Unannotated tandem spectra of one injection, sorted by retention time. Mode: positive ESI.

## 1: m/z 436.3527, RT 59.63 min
418.326 24; 417.322 35; 337.232 50; 336.228 100; 335.244 6; 326.280 5
325.296 4; 309.254 3; 228.160 4; 227.195 14; 226.191 49; 211.152 4
210.168 6; 210.149 17; 209.165 25; 182.154 3; 166.159 2

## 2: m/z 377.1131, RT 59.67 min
377.113 34; 349.082 100; 331.071 18; 321.051 11; 303.040 2

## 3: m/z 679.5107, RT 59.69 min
679.515 100; 662.509 24; 661.506 89; 643.495 6; 569.478 3; 562.400 6
552.452 2; 453.346 4; 452.363 9; 436.320 5; 435.336 17; 336.230 8
326.282 4; 209.166 3

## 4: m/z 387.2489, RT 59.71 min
369.238 100; 355.223 31; 337.212 33; 227.176 3

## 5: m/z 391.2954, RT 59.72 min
391.296 12; 374.288 100; 373.285 70; 264.232 6

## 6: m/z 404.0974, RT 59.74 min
386.236 5; 386.084 8; 385.245 6; 372.247 77; 371.245 100; 370.242 11
369.239 6; 360.363 4; 359.058 17; 340.221 9; 339.219 10; 323.183 6
279.944 4; 262.981 4; 257.181 4; 206.989 4; 194.169 5; 190.070 4
189.202 4; 185.178 4; 169.961 4; 160.861 4; 153.166 4; 143.117 4
136.006 5

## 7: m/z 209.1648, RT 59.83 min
209.165 43; 192.138 8; 139.087 100; 127.087 62; 110.060 10; 100.112 83
96.081 4; 84.081 3; 83.086 4; 82.065 3

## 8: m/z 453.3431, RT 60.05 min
453.344 88; 436.337 30; 435.334 100; 417.324 5; 343.307 3; 337.232 3
336.229 20; 226.192 11; 210.149 6; 209.165 20

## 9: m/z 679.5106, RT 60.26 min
679.515 100; 662.509 22; 661.505 91; 643.495 6; 569.478 3; 562.399 6
552.452 2; 453.346 4; 452.362 10; 436.319 5; 435.336 17; 337.214 2
336.230 7; 326.282 4; 209.166 4

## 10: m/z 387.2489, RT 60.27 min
369.238 100; 355.223 30; 337.212 31; 228.159 2; 227.175 3

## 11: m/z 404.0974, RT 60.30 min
386.237 8; 376.295 12; 372.247 74; 371.245 100; 370.242 19; 359.058 17
344.280 7; 340.221 8; 339.219 15; 318.137 4; 284.141 4; 282.071 4
219.772 4; 192.871 4; 187.834 4; 182.898 4; 176.168 4; 157.164 4
156.942 3; 156.804 4; 133.049 5; 129.061 4; 117.995 5; 116.015 3

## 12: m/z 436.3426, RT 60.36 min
436.336 24; 418.326 25; 417.323 38; 337.232 52; 336.228 100; 335.244 5
326.280 6; 325.296 4; 309.254 3; 308.270 2; 228.159 4; 227.195 14
226.191 49; 211.152 4; 210.168 7; 210.149 18; 209.165 26; 182.154 2
166.159 2

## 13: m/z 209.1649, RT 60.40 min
209.165 44; 192.139 6; 139.087 100; 127.087 59; 110.060 10; 100.112 75
96.081 4; 84.081 2; 83.086 4; 82.065 3

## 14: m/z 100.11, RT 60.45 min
89.904 6; 72.081 20; 72.068 100; 71.950 5; 63.010 6

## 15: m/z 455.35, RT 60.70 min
455.350 61; 437.339 14; 436.336 100; 418.326 6; 337.232 17; 336.228 6
327.284 3; 227.195 5; 226.191 5; 211.152 3; 210.168 17; 210.149 4
209.165 18

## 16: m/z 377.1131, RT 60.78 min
377.113 34; 349.082 100; 331.071 17; 321.051 12; 303.039 2

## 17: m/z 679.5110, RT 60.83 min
679.516 100; 662.509 22; 661.506 100; 643.495 6; 569.479 3; 562.400 6
552.452 3; 453.347 5; 452.363 10; 436.320 5; 435.336 18; 337.214 2
336.230 8; 326.282 5; 210.150 2; 209.166 4

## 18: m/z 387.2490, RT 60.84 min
369.238 100; 369.080 2; 355.223 31; 337.212 32; 228.159 2; 227.176 3

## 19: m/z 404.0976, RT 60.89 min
395.278 7; 386.237 9; 386.166 4; 386.087 8; 372.247 63; 371.244 100
370.242 12; 359.059 17; 339.219 11; 338.214 5; 279.928 4; 260.782 4
231.250 4; 199.137 4; 123.988 4; 120.108 3

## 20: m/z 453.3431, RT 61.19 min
453.344 90; 436.337 30; 435.334 100; 417.324 5; 343.308 3; 337.232 3
336.229 20; 226.192 11; 210.149 6; 209.165 20

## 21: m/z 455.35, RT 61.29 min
455.350 54; 437.339 18; 436.336 100; 418.326 6; 337.232 17; 336.228 6
327.284 2; 227.195 5; 226.191 5; 211.152 4; 210.168 17; 210.149 3
209.165 18

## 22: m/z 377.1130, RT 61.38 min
377.113 32; 349.082 100; 331.071 17; 321.051 12; 303.040 2

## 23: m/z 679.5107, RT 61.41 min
679.515 100; 662.509 23; 661.505 81; 643.495 5; 569.478 3; 562.400 6
552.452 2; 453.346 4; 452.363 8; 436.320 4; 435.336 16; 337.214 2
336.230 6; 326.282 4; 209.166 3

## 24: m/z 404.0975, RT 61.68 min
399.432 4; 386.269 5; 386.238 6; 386.087 6; 386.066 3; 372.247 64
371.244 100; 370.242 13; 369.241 8; 359.059 16; 341.197 9; 340.221 6
339.218 14; 312.253 3; 298.053 4; 296.004 5; 271.903 3; 234.978 4
234.203 3; 231.205 4; 196.920 3; 180.000 4; 158.109 4; 141.893 4
129.160 3; 120.083 3

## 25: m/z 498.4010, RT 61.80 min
481.342 11; 481.304 100; 463.293 24; 455.325 13; 454.349 34; 454.291 12
445.282 7; 434.227 7; 412.674 6; 403.299 6; 392.247 16; 391.745 43
389.132 6; 385.321 7; 382.236 28; 355.225 15; 354.241 19; 337.213 32
316.282 6; 299.925 7; 285.934 6; 272.198 9; 266.942 7; 227.072 7
216.123 7; 186.160 6; 174.903 5

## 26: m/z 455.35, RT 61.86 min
455.349 66; 437.339 6; 436.336 100; 418.326 6; 337.232 16; 336.228 6
327.284 2; 227.195 5; 226.191 5; 211.152 4; 210.168 16; 210.149 4
209.165 17

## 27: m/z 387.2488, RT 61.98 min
369.238 100; 355.223 31; 337.212 33; 242.175 2; 228.159 2; 227.175 3

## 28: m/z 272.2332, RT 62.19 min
256.020 11; 255.170 100; 254.188 6; 249.056 3; 201.974 12; 153.846 3
144.138 4; 124.075 3; 113.928 3; 89.074 4; 81.042 4; 78.008 4
75.992 4

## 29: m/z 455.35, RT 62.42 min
455.349 67; 437.339 6; 436.336 100; 418.326 6; 337.232 17; 336.228 6
327.284 2; 227.195 5; 226.191 5; 211.152 3; 210.168 17; 210.149 4
209.165 17

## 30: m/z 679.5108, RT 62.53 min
679.515 100; 662.509 23; 661.506 81; 643.495 6; 569.479 3; 562.400 6
552.452 2; 453.346 4; 452.363 8; 436.320 5; 435.336 16; 337.214 2
336.230 6; 326.282 4; 209.166 3

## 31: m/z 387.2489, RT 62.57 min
369.238 100; 369.080 2; 355.223 30; 337.212 32; 228.159 2; 227.175 3

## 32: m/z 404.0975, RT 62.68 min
395.274 7; 389.478 6; 386.236 6; 386.082 10; 380.304 6; 372.388 5
372.247 78; 371.244 100; 370.242 22; 365.255 5; 359.060 20; 340.218 8
339.219 17; 313.898 5; 282.965 5; 275.897 7; 246.294 5; 241.784 6
210.788 5; 168.858 5; 151.041 5; 108.108 5

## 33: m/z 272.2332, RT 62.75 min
256.022 14; 255.170 100; 255.025 7; 244.203 7; 207.046 4; 201.974 17
200.977 5; 151.191 4; 116.983 4; 111.992 4; 102.917 4

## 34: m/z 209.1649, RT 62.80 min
209.165 41; 192.138 7; 139.087 100; 127.087 60; 122.060 2; 110.060 10
100.112 79; 96.081 5; 83.086 4; 82.065 3

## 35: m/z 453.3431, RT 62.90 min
453.344 85; 436.337 31; 435.334 100; 417.324 5; 343.307 3; 337.232 2
336.229 19; 226.192 11; 210.149 6; 209.165 20

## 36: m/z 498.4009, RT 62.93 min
482.286 7; 481.304 100; 481.125 6; 481.102 5; 476.678 6; 463.294 20
455.027 6; 454.349 26; 453.341 8; 411.168 7; 392.246 14; 391.745 35
387.155 7; 382.236 20; 355.224 12; 354.241 15; 337.214 35; 327.170 5
317.019 6; 303.897 6; 263.232 5; 247.809 6; 216.125 9; 187.075 6
171.087 5; 134.876 4

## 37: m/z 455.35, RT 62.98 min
455.350 58; 437.339 9; 436.336 100; 418.326 6; 337.232 17; 336.228 6
327.284 2; 227.195 5; 226.191 5; 211.152 3; 210.168 16; 210.149 3
209.165 18

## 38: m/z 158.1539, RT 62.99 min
158.154 53; 140.107 100; 116.107 11; 114.091 35; 113.060 9

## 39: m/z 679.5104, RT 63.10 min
679.516 95; 662.509 21; 661.506 100; 643.495 6; 569.479 3; 562.400 7
552.452 3; 453.347 4; 452.363 10; 436.320 5; 435.336 18; 337.214 2
336.230 8; 326.282 5; 210.150 2; 209.166 4

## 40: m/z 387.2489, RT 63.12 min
369.238 100; 369.080 2; 355.223 30; 337.212 32; 227.176 3

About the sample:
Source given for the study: environmental samples
Mass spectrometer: LTQ Orbitrap Velos Pro
Sample: health: hydraulic fracturing unimpacted; setting: East Elk stream; treatment: DBNPA biocide; microcosm type: abiotic; time: day 7; material: stream water
Data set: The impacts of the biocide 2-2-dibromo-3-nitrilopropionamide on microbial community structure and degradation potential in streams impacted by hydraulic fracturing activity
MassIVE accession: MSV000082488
